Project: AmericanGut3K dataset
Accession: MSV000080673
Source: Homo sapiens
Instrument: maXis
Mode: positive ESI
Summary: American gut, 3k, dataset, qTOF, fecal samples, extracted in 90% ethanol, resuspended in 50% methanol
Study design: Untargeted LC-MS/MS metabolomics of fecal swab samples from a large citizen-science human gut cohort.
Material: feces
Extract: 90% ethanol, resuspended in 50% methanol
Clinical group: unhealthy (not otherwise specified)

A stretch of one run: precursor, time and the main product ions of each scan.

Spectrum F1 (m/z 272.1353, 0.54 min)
#1 272.1359;1000
#2 270.1478;52
#3 264.0870;38
#4 256.1116;40
#5 255.1385;57
#6 254.1255;107
#7 231.0442;67
#8 230.1364;152
#9 229.1258;186
#10 227.0470;45
#11 226.8786;60
#12 220.0480;50
#13 212.1037;709
#14 189.0047;43
#15 184.0500;88
#16 175.9782;121
#17 173.0777;43
#18 172.1155;64
#19 169.0983;62
#20 166.0957;219
#21 166.0771;71
#22 156.8851;71
#23 155.1302;55
#24 147.0526;62
#25 142.0936;79
#26 130.0510;55
#27 125.0473;83
#28 117.1023;74
#29 115.0730;124

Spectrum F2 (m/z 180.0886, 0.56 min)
#1 180.0874;1000
#2 166.0460;96
#3 165.1073;101
#4 163.0877;169
#5 157.9734;68
#6 153.0625;66
#7 153.0402;90
#8 146.0402;104
#9 137.0850;126
#10 136.0677;49
#11 122.0524;79
#12 121.0403;60
#13 113.9333;63
#14 110.0656;49
#15 102.9672;60
#16 96.0601;63

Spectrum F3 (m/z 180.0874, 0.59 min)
#1 180.0876;1000
#2 176.9901;45
#3 164.0726;27
#4 163.1261;41
#5 163.0838;120
#6 161.0630;53
#7 161.0239;38
#8 153.0388;81
#9 136.0722;31
#10 133.9719;38
#11 120.9543;45
#12 103.0378;60
#13 97.9732;62

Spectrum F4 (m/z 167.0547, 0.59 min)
#1 167.0549;1000
#2 162.0109;39
#3 151.0968;450
#4 149.0814;48
#5 149.0451;64
#6 147.1139;28
#7 144.9605;60
#8 144.0069;50
#9 142.0621;64
#10 140.0316;59
#11 131.0872;41
#12 125.9860;82
#13 124.0506;317
#14 123.0645;80
#15 102.9688;41
#16 89.0576;158
#17 84.9587;170

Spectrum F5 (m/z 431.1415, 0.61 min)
#1 429.1535;62
#2 429.0421;72
#3 370.0141;66
#4 365.9791;62
#5 352.0435;53
#6 333.0709;75
#7 318.1389;84
#8 316.1577;106
#9 314.2198;72
#10 313.1299;91
#11 309.1364;75
#12 300.1553;59
#13 298.1094;50
#14 286.1167;62
#15 264.1172;84
#16 250.0101;84
#17 247.1185;78
#18 240.1768;59
#19 240.0302;78
#20 239.0780;109
#21 223.0051;141
#22 204.0994;112
#23 199.0538;59
#24 191.0366;97
#25 186.0795;84
#26 185.0939;78
#27 183.0960;62
#28 175.1028;59
#29 159.0591;75
#30 139.0456;84
#31 137.0458;1000
#32 137.0123;81
#33 124.0462;50
#34 117.0732;72
#35 117.0011;100

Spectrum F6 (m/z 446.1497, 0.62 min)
#1 444.1691;92
#2 427.1775;55
#3 375.0683;89
#4 370.9983;83
#5 368.9614;49
#6 364.8313;114
#7 364.1327;61
#8 357.0730;55
#9 350.9933;77
#10 330.0869;107
#11 321.2790;101
#12 320.1194;132
#13 317.9667;49
#14 298.0393;49
#15 290.9509;55
#16 285.0860;61
#17 283.0269;68
#18 275.0366;114
#19 267.1227;98
#20 233.0470;68
#21 232.9202;83
#22 230.0920;89
#23 228.9852;129
#24 224.0620;98
#25 211.1470;58
#26 187.1053;71
#27 181.1252;101
#28 172.0715;95
#29 167.0568;74
#30 152.0554;1000
#31 147.0747;49

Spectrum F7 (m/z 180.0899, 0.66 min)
#1 180.0877;1000
#2 175.1401;39
#3 166.0634;44
#4 165.0622;50
#5 163.0863;101
#6 162.0754;38
#7 153.1375;35
#8 135.0296;71
#9 132.0812;39
#10 123.0672;29
#11 122.0586;33
#12 111.9551;32
#13 110.0334;87
#14 101.1047;41
#15 95.9731;26
#16 91.0550;36

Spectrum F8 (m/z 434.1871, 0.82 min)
#1 434.1911;1000
#2 432.1830;81
#3 399.8283;70
#4 397.1644;60
#5 392.1924;101
#6 386.0209;60
#7 361.1824;117
#8 359.0641;74
#9 349.2083;94
#10 347.1585;67
#11 347.0466;81
#12 343.0615;74
#13 328.1213;117
#14 305.1173;91
#15 304.1027;94
#16 304.0664;64
#17 283.2627;74
#18 276.0753;70
#19 272.1042;74
#20 251.0620;101
#21 245.0701;70
#22 238.1667;121
#23 210.1064;67
#24 197.0813;64
#25 181.1568;67
#26 171.9842;94
#27 169.0933;97
#28 166.0875;87
#29 165.1574;54
#30 158.1345;57
#31 143.1151;101
#32 143.0399;101
#33 141.1041;101
#34 139.1216;64
#35 122.0672;94
#36 114.0695;121

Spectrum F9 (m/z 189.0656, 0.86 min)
#1 189.0680;1000
#2 187.0544;69
#3 180.8331;52
#4 172.0582;55
#5 171.0549;292
#6 162.0073;53
#7 158.0610;43
#8 147.0526;67
#9 144.0616;45
#10 143.1236;156
#11 143.0921;58
#12 132.1016;210
#13 129.1019;34
#14 117.0472;41
#15 86.0943;86

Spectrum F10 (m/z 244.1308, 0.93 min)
#1 235.0480;58
#2 229.8006;58
#3 229.1176;52
#4 228.1255;99
#5 227.0938;77
#6 227.0559;63
#7 226.1318;63
#8 224.0643;96
#9 221.0272;88
#10 212.0881;69
#11 201.1303;85
#12 200.1384;44
#13 197.1302;105
#14 186.9918;77
#15 185.1059;69
#16 180.0629;69
#17 179.9280;58
#18 166.0838;80
#19 157.0979;85
#20 143.1193;50
#21 143.0884;72
#22 135.0945;74
#23 134.0078;50
#24 130.0975;44
#25 130.0554;69
#26 125.0350;99
#27 119.0873;66
#28 115.0675;146
#29 114.0658;1000
#30 97.0793;113
#31 87.0532;52
#32 86.0944;154

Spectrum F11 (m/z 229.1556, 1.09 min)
#1 229.1533;1000
#2 205.9698;106
#3 203.9466;153
#4 200.1493;153
#5 187.9555;106
#6 186.9664;169
#7 185.9227;116
#8 183.9478;148
#9 183.1271;243
#10 182.0586;127
#11 181.9543;418
#12 173.0587;95
#13 168.0461;95
#14 166.9567;101
#15 163.9649;127
#16 163.9371;138
#17 159.9654;116
#18 145.9257;138
#19 125.0199;153
#20 113.1038;127

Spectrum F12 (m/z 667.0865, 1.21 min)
#1 641.8679;38
#2 623.0393;106
#3 622.0267;1000
#4 621.9327;91
#5 612.1574;41
#6 581.9285;58
#7 576.9854;79
#8 575.1031;38
#9 559.0276;62
#10 558.0261;53
#11 540.0290;62
#12 539.6835;67
#13 475.9936;43
#14 473.0696;48
#15 458.0570;41
#16 456.1202;41
#17 432.9370;53
#18 428.0340;38
#19 406.8513;75
#20 393.9724;58
#21 374.0616;62
#22 373.9696;43
#23 342.2176;77
#24 331.9551;58
#25 315.0749;41
#26 300.9562;75
#27 287.9444;55
#28 280.1105;38
#29 267.9486;75
#30 182.9645;55
#31 134.0596;41
